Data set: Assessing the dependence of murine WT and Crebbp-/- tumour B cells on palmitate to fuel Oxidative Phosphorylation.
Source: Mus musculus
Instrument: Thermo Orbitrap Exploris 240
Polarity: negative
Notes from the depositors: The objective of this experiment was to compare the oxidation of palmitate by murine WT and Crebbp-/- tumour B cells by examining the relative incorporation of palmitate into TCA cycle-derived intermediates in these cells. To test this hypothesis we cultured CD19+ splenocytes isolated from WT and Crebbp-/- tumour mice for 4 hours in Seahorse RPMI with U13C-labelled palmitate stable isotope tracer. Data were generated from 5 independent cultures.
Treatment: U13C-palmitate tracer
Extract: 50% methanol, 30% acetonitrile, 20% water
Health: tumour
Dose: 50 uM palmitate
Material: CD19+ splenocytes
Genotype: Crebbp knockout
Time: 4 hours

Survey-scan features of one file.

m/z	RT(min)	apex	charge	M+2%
580.258	1.62	5.0e4	-	-
402.193	1.62	4.5e4	-	-
527.407	1.62	4.5e4	-	-
186.077	1.62	3.8e4	-	-
218.103	1.63	6.6e5	1	-
98.025	1.63	4.6e5	-	-
179.035	1.63	7.8e4	-	-
216.088	1.63	6.9e4	-	-
605.258	1.63	6.5e4	-	-
224.028	1.63	5.4e4	-	-
145.051	1.63	5.0e4	-	-
159.030	1.63	4.4e4	-	-
91.040	1.65	1.8e5	-	-
207.066	1.65	1.5e5	-	-
172.062	1.65	4.8e4	-	-
271.082	1.65	3.7e4	-	-
147.030	1.66	1.2e5	-	-
174.077	1.66	8.8e4	-	-
209.091	1.66	4.8e4	-	-
126.056	1.66	4.4e4	-	-
111.020	1.66	4.3e4	-	-
146.046	1.66	4.3e4	-	-
73.030	1.68	6.0e5	-	-
139.007	1.68	2.9e5	-	-
227.092	1.68	1.9e5	-	-
105.038	1.68	1.2e5	-	-
189.077	1.68	9.8e4	-	-
82.961	1.68	6.8e4	-	-
308.057	1.68	5.3e4	-	-
133.051	1.70	1.3e5	-	-
74.025	1.70	1.3e5	-	-
166.050	1.70	6.5e4	-	-
124.040	1.70	5.0e4	-	-
102.056	1.71	2.2e5	-	-
161.046	1.71	1.6e5	-	-
79.957	1.71	1.1e5	-	-
378.146	1.71	8.3e4	-	-
166.051	1.71	7.6e4	-	-
380.186	1.71	7.1e4	-	-
94.993	1.71	4.8e4	-	-
505.151	1.71	4.5e4	-	-
884.537	1.71	4.5e4	-	-
189.040	1.71	4.1e4	-	-
192.103	1.73	4.1e4	-	-
168.050	1.74	4.2e5	-	-
100.986	1.74	1.0e5	-	-
164.035	1.74	8.5e4	-	-
372.126	1.74	8.1e4	-	-
130.051	1.74	6.1e4	-	-
240.022	1.74	5.0e4	-	-
198.077	1.74	4.3e4	-	-
268.071	1.74	3.9e4	-	-
90.971	1.76	1.3e5	-	-
312.011	1.76	5.9e4	-	-
266.038	1.76	5.2e4	-	-
399.124	1.76	4.8e4	-	-
103.040	1.76	4.3e4	-	-
206.047	1.77	4.4e5	-	-
142.051	1.77	4.3e4	-	-
250.037	1.79	1.5e5	-	-
118.051	1.79	1.2e5	-	-
632.256	1.79	1.2e5	1	-
272.019	1.79	9.3e4	-	-
379.138	1.79	7.1e4	-	-
191.035	1.79	6.7e4	-	-
377.142	1.80	6.0e5	-	-
421.168	1.80	1.4e5	-	-
165.058	1.80	1.2e5	-	-
77.015	1.80	5.8e4	-	-
305.994	1.80	4.0e4	-	-
199.038	1.80	3.6e4	-	-
355.098	1.82	2.5e5	-	-
290.029	1.82	8.2e4	-	-
147.045	1.82	3.7e4	-	-
166.059	1.85	6.3e4	-	-
141.021	1.85	3.8e4	-	-
556.326	1.91	3.0e5	1	-
584.357	1.91	1.8e5	1	-
93.001	1.91	1.1e5	-	-
127.051	1.91	5.1e4	-	-
255.242	1.91	4.4e4	-	-
130.087	1.91	4.2e4	-	-
565.293	1.91	3.7e4	-	-
723.516	1.91	3.6e4	-	-
90.042	1.94	4.6e4	-	-
238.095	1.94	3.8e4	-	-
165.058	1.96	1.3e5	-	-
92.022	1.96	6.3e4	-	-
71.014	1.97	1.6e5	-	-
74.025	1.97	1.2e5	-	-
154.947	1.97	4.1e4	-	-
193.051	1.97	3.6e4	-	-
145.051	1.97	3.6e4	-	-
115.004	1.99	3.8e5	-	-
172.958	1.99	2.3e5	-	-
194.906	1.99	8.8e4	-	-
357.047	1.99	8.5e4	-	-
395.090	1.99	5.1e4	-	-
806.498	2.00	4.2e4	-	-
141.021	2.00	3.9e4	-	-
89.043	2.02	7.0e5	-	-
811.532	2.02	5.2e4	1	-
149.001	2.03	5.2e4	-	-
839.563	2.03	3.7e4	-	-
485.069	2.03	3.7e4	-	-
74.025	2.05	1.2e5	-	-
75.000	2.05	1.1e5	-	-
94.030	2.05	4.9e4	-	-
121.041	2.05	4.1e4	-	-
106.041	2.06	2.8e5	-	-
83.025	2.06	9.0e4	-	-
91.030	2.06	6.9e4	-	-
448.179	2.06	5.1e4	-	-
71.014	2.08	1.7e5	-	-
79.957	2.08	7.7e4	-	-
122.968	2.08	4.8e4	-	-
73.030	2.10	4.6e5	-	-
100.946	2.10	3.7e5	-	-
220.062	2.10	1.1e5	-	-
527.133	2.10	4.3e4	-	-
233.155	2.10	4.1e4	-	-
786.529	2.11	1.6e5	-	-
165.058	2.11	1.2e5	-	-
758.498	2.11	3.7e4	-	-
179.056	2.13	4.9e4	-	-
74.025	2.14	1.3e5	-	-
239.023	2.14	5.1e4	-	-
858.522	2.14	3.7e4	1	-
106.041	2.16	1.1e5	-	-
788.545	2.16	6.4e4	1	-
115.004	2.17	4.1e5	-	-
94.066	2.17	2.9e5	-	-
108.996	2.17	2.2e5	-	-
276.932	2.19	6.9e4	-	-
298.914	2.22	4.5e4	-	-
166.049	2.22	4.3e4	-	-
195.997	2.22	4.1e4	-	-
75.018	2.24	8.4e4	-	-
787.533	2.24	7.7e4	-	-
168.082	2.24	5.3e4	-	-
470.009	2.24	4.6e4	-	-
100.946	2.27	6.7e5	-	-
258.921	2.27	5.9e4	-	-
165.058	2.28	1.4e5	-	-
220.936	2.28	5.7e4	-	-
251.140	2.30	3.6e4	-	-
74.025	2.31	1.1e5	-	-
75.018	2.31	6.6e4	-	-
77.015	2.31	5.0e4	-	-
235.170	2.31	4.8e4	-	-
87.020	2.31	4.1e4	-	-
392.032	2.33	5.2e4	-	-
241.181	2.34	8.2e4	-	-
255.197	2.34	6.2e4	-	-
271.192	2.34	3.7e4	-	-
213.150	2.36	9.3e4	-	-
760.514	2.36	8.3e4	1	-
410.042	2.36	6.4e4	-	-
299.259	2.36	5.4e4	-	-
108.009	2.36	5.0e4	-	-
214.189	2.36	4.1e4	-	-
311.223	2.37	4.3e4	-	-
197.155	2.39	1.6e5	-	-
151.040	2.39	7.0e4	-	-
301.217	2.39	6.5e4	-	-
193.051	2.39	3.6e4	-	-
281.249	2.40	6.5e5	1	-
82.049	2.40	3.2e5	-	-
175.002	2.40	1.1e5	-	-
330.171	2.40	7.1e4	-	-
159.007	2.40	6.2e4	-	-
244.985	2.40	4.5e4	-	-
241.217	2.42	4.9e5	1	-
199.170	2.42	2.5e5	1	-
75.011	2.42	1.7e5	-	-
297.280	2.42	6.6e4	-	-
222.041	2.42	5.9e4	-	-
444.199	2.42	5.9e4	-	-
642.092	2.42	5.6e4	-	-
136.090	2.42	4.6e4	-	-
255.160	2.42	4.4e4	-	-
211.134	2.42	3.9e4	-	-
94.066	2.44	6.2e5	1	-
269.249	2.44	5.0e5	1	-
185.155	2.44	2.5e5	-	-
185.118	2.44	2.2e5	-	-
225.186	2.44	1.0e5	-	-
227.165	2.44	8.2e4	-	-
191.119	2.44	4.3e4	-	-
73.030	2.45	5.6e5	-	-
135.971	2.45	5.5e5	-	-
91.022	2.45	5.1e5	-	-
129.092	2.45	2.9e5	-	-
213.186	2.45	2.1e5	-	-
196.025	2.45	1.9e5	-	-
143.108	2.45	1.7e5	-	-
108.082	2.45	1.1e5	-	-
177.092	2.45	8.5e4	-	-
211.170	2.45	7.4e4	-	-
267.233	2.45	6.0e4	-	-
105.046	2.45	5.7e4	-	-
283.260	2.45	4.0e4	-	-
171.139	2.47	2.4e5	-	-
106.041	2.47	2.3e5	-	-
83.025	2.47	1.3e5	-	-
169.123	2.47	1.2e5	-	-
175.124	2.47	1.1e5	-	-
189.132	2.47	9.3e4	-	-
163.015	2.47	8.3e4	-	-
137.024	2.47	7.2e4	-	-
239.202	2.47	6.1e4	-	-
82.042	2.47	5.9e4	-	-
228.205	2.47	5.8e4	-	-
313.079	2.47	4.4e4	-	-
294.179	2.47	3.6e4	-	-
189.140	2.48	2.4e5	1	-
299.202	2.48	8.0e4	-	-
295.228	2.48	4.5e4	-	-
849.605	2.48	4.4e4	-	-
229.072	2.48	4.1e4	-	-
673.482	2.48	3.9e4	-	-
115.030	2.50	4.3e5	-	-
144.992	2.50	5.5e4	-	-
211.010	2.50	4.5e4	-	-
339.254	2.50	4.4e4	-	-
339.171	2.50	4.1e4	-	-
283.228	2.50	3.9e4	-	-
789.548	2.50	3.8e4	-	-
293.176	2.51	1.5e5	-	-
166.050	2.51	6.4e4	-	-
172.106	2.51	4.7e4	-	-
272.093	2.51	4.5e4	-	-
169.054	2.51	4.1e4	-	-
778.560	2.51	4.1e4	-	-
215.138	2.51	4.0e4	-	-
189.092	2.51	3.9e4	-	-
179.989	2.53	2.2e5	-	-
116.929	2.53	1.5e5	-	-
182.989	2.53	1.2e5	-	-
875.677	2.53	8.3e4	-	-
166.050	2.53	7.4e4	-	-
810.609	2.53	7.1e4	-	-
221.155	2.53	6.7e4	-	-
240.927	2.53	5.1e4	-	-
332.065	2.53	4.5e4	-	-
246.057	2.53	4.2e4	-	-
166.066	2.53	4.0e4	-	-
255.124	2.53	3.8e4	-	-
795.668	2.54	1.6e5	-	-
872.658	2.54	1.2e5	-	-
312.172	2.54	1.1e5	-	-
227.129	2.54	7.8e4	-	-
317.139	2.54	7.3e4	-	-
210.077	2.54	6.3e4	-	-
828.576	2.54	5.1e4	-	-
834.610	2.54	4.7e4	-	-
273.076	2.54	4.6e4	-	-
141.021	2.54	4.5e4	-	-
347.150	2.54	4.4e4	-	-
327.181	2.54	4.3e4	-	-
884.538	2.54	3.7e4	-	-
140.025	2.56	4.2e5	1	-
171.012	2.56	2.9e5	-	-
112.986	2.56	2.4e5	-	-
297.153	2.56	2.2e5	1	-
152.072	2.56	1.1e5	-	-
418.187	2.56	9.0e4	-	-
808.596	2.56	7.6e4	-	-
247.137	2.56	6.0e4	-	-
845.639	2.56	5.7e4	-	-
149.072	2.56	5.2e4	-	-
197.958	2.56	5.0e4	-	-
255.088	2.56	4.8e4	-	-
300.026	2.56	4.5e4	-	-
187.101	2.56	4.0e4	-	-
138.988	2.56	4.0e4	-	-
257.176	2.56	3.9e4	-	-
84.841	2.56	3.7e4	-	-
873.670	2.57	5.0e5	1	-
154.087	2.57	2.5e5	-	-
269.103	2.57	2.0e5	-	-
342.135	2.57	1.6e5	-	-
307.166	2.57	1.4e5	-	-
779.615	2.57	1.4e5	-	-
79.957	2.57	1.3e5	-	-
235.121	2.57	1.2e5	-	-
461.160	2.57	9.8e4	-	-
795.558	2.57	8.9e4	-	-
167.054	2.57	8.0e4	-	-
774.545	2.57	7.5e4	-	-
80.012	2.57	6.9e4	-	-
190.016	2.57	6.4e4	-	-
794.665	2.57	5.3e4	-	-
243.160	2.57	5.0e4	-	-
283.192	2.57	4.6e4	-	-
286.010	2.57	4.3e4	-	-
312.145	2.57	4.2e4	-	-
381.203	2.59	6.7e5	1	-
239.140	2.59	6.2e5	1	-
311.169	2.59	5.7e5	-	-
115.004	2.59	5.5e5	-	-
325.184	2.59	5.2e5	1	-
154.041	2.59	5.0e5	-	-
386.182	2.59	4.9e5	-	-
339.200	2.59	3.4e5	1	-
214.135	2.59	2.4e5	-	-
871.655	2.59	2.3e5	-	-
225.077	2.59	2.2e5	-	-
265.148	2.59	2.1e5	-	-
252.135	2.59	2.1e5	-	-
325.156	2.59	1.9e5	-	-
219.114	2.59	1.3e5	-	-
194.119	2.59	1.3e5	-	-
275.093	2.59	9.0e4	-	-
267.109	2.59	7.8e4	-	-
166.016	2.59	7.7e4	-	-
210.114	2.59	7.4e4	-	-
398.182	2.59	7.1e4	-	-
166.994	2.59	7.1e4	-	-
421.227	2.59	5.4e4	-	-
582.341	2.61	7.2e5	1	-
242.176	2.61	6.7e5	-	-
570.341	2.61	5.8e5	-	-
436.283	2.61	4.9e5	-	-
227.092	2.61	4.2e5	-	-
437.267	2.61	4.2e5	-	-
464.315	2.61	3.6e5	-	-
241.072	2.61	3.6e5	-	-
223.061	2.61	2.7e5	-	-
254.103	2.61	2.6e5	-	-
193.051	2.61	2.1e5	-	-
127.076	2.61	2.0e5	-	-
328.155	2.61	1.9e5	-	-
435.252	2.61	1.9e5	-	-
165.021	2.61	1.7e5	-	-
211.098	2.61	1.4e5	-	-
248.080	2.61	1.4e5	-	-
223.109	2.61	1.3e5	-	-
239.092	2.61	1.3e5	-	-
261.113	2.61	1.1e5	-	-
173.082	2.61	9.7e4	-	-
162.982	2.61	9.6e4	-	-
298.130	2.61	9.0e4	-	-
262.145	2.61	9.0e4	-	-
473.283	2.61	8.3e4	-	-
169.051	2.61	6.2e4	-	-
169.060	2.61	5.7e4	-	-
229.145	2.61	5.6e4	-	-
293.151	2.61	4.8e4	-	-
199.098	2.62	7.2e5	-	-
171.103	2.62	7.1e5	-	-
599.320	2.62	6.3e5	-	-
224.093	2.62	5.5e5	-	-
213.077	2.62	5.5e5	-	-
143.035	2.62	5.4e5	-	-
143.071	2.62	5.3e5	-	-
113.061	2.62	5.2e5	-	-
99.045	2.62	5.1e5	-	-
438.299	2.62	4.9e5	-	-
129.056	2.62	4.6e5	-	-
199.061	2.62	4.4e5	-	-
181.062	2.62	4.3e5	-	-
205.051	2.62	4.2e5	-	-
542.346	2.62	3.2e5	-	-
215.092	2.62	3.2e5	-	-
217.108	2.62	3.2e5	-	-
243.087	2.62	3.1e5	-	-
260.129	2.62	3.1e5	-	-
169.087	2.62	3.0e5	-	-
197.082	2.62	3.0e5	-	-
201.077	2.62	3.0e5	-	-
155.071	2.62	2.8e5	-	-
173.046	2.62	2.8e5	-	-
241.145	2.62	2.7e5	-	-
141.092	2.62	2.7e5	-	-
155.035	2.62	2.6e5	-	-
187.134	2.62	2.6e5	-	-
187.061	2.62	2.5e5	-	-
184.062	2.62	2.5e5	-	-
211.061	2.62	2.1e5	-	-
199.134	2.62	2.1e5	-	-
344.150	2.62	2.1e5	-	-
187.097	2.62	2.1e5	-	-
165.057	2.62	2.0e5	-	-
133.077	2.62	1.9e5	-	-
258.114	2.62	1.8e5	-	-
140.072	2.62	1.7e5	-	-
159.066	2.62	1.6e5	-	-
226.929	2.62	1.6e5	-	-
136.991	2.62	1.6e5	-	-
177.056	2.62	1.6e5	-	-
241.108	2.62	1.4e5	-	-
213.113	2.62	1.4e5	-	-
181.087	2.62	1.4e5	-	-
229.108	2.62	1.3e5	-	-
195.066	2.62	1.3e5	-	-
203.155	2.62	1.2e5	-	-
242.103	2.62	1.2e5	-	-
196.098	2.62	1.2e5	-	-
179.035	2.62	1.2e5	-	-
